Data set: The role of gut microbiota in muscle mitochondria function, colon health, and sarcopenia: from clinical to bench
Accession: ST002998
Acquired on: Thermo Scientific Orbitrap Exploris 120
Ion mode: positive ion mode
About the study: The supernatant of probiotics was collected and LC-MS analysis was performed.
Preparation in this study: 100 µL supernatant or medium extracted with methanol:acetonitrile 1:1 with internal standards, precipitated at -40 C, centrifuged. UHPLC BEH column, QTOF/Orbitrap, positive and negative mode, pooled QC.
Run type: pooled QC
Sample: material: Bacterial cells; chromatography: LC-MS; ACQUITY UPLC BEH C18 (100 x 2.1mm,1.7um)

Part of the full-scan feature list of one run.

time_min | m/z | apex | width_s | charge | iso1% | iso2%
2.84 | 813.2 | 8.1e5 | 5 | - | - | -
2.84 | 930.5 | 5.6e5 | 4 | 1 | 46 | -
2.84 | 444.2 | 5.2e5 | 6 | - | - | -
2.86 | 237.1 | 5.2e6 | 3 | - | - | -
2.86 | 253.1 | 3.7e6 | 3 | - | - | -
2.86 | 479.2 | 3.5e6 | 3 | 1 | 23 | -
2.86 | 456.3 | 3.3e6 | 5 | 1 | 22 | -
2.86 | 72.6 | 2.8e6 | 4 | - | - | -
2.86 | 893.6 | 1.7e6 | 3 | - | - | -
2.86 | 841.8 | 1.5e6 | 3 | 1 | 23 | -
2.86 | 472.3 | 1.4e6 | 3 | - | - | -
2.86 | 812.5 | 1.3e6 | 4 | - | - | -
2.86 | 326.7 | 1.3e6 | 3 | - | - | -
2.86 | 812.8 | 1.3e6 | 5 | - | - | -
2.86 | 827.8 | 1.0e6 | 3 | - | - | -
2.86 | 414.2 | 6.9e5 | 3 | - | - | -
2.86 | 312.2 | 6.1e5 | 5 | - | - | -
2.86 | 307.0 | 6.0e5 | 3 | - | - | -
2.86 | 321.2 | 5.0e5 | 4 | - | - | -
2.86 | 825.8 | 4.9e5 | 6 | - | - | -
2.87 | 690.4 | 6.3e6 | 5 | 1 | 40 | 14
2.87 | 239.1 | 4.3e6 | 3 | - | - | -
2.87 | 208.2 | 2.1e6 | 4 | - | - | -
2.87 | 391.2 | 1.8e6 | 3 | - | - | -
2.87 | 74.9 | 1.8e6 | 4 | - | - | -
2.87 | 827.3 | 1.7e6 | 3 | 1 | 24 | -
2.87 | 871.5 | 1.5e6 | 4 | - | - | -
2.87 | 842.2 | 1.4e6 | 4 | 1 | 44 | -
2.87 | 102.1 | 1.3e6 | 3 | - | - | -
2.87 | 489.3 | 1.2e6 | 9 | - | - | -
2.87 | 218.1 | 1.2e6 | 2 | - | - | -
2.87 | 827.2 | 1.2e6 | 4 | 1 | 36 | -
2.87 | 435.2 | 1.1e6 | 4 | - | - | -
2.87 | 324.1 | 1.1e6 | 4 | - | - | -
2.87 | 842.5 | 9.9e5 | 3 | 1 | 63 | -
2.87 | 162.1 | 8.0e5 | 8 | - | - | -
2.87 | 285.1 | 7.6e5 | 5 | - | - | -
2.87 | 478.3 | 6.6e5 | 6 | - | - | -
2.87 | 856.5 | 6.6e5 | 5 | - | - | -
2.87 | 302.2 | 6.5e5 | 3 | - | - | -
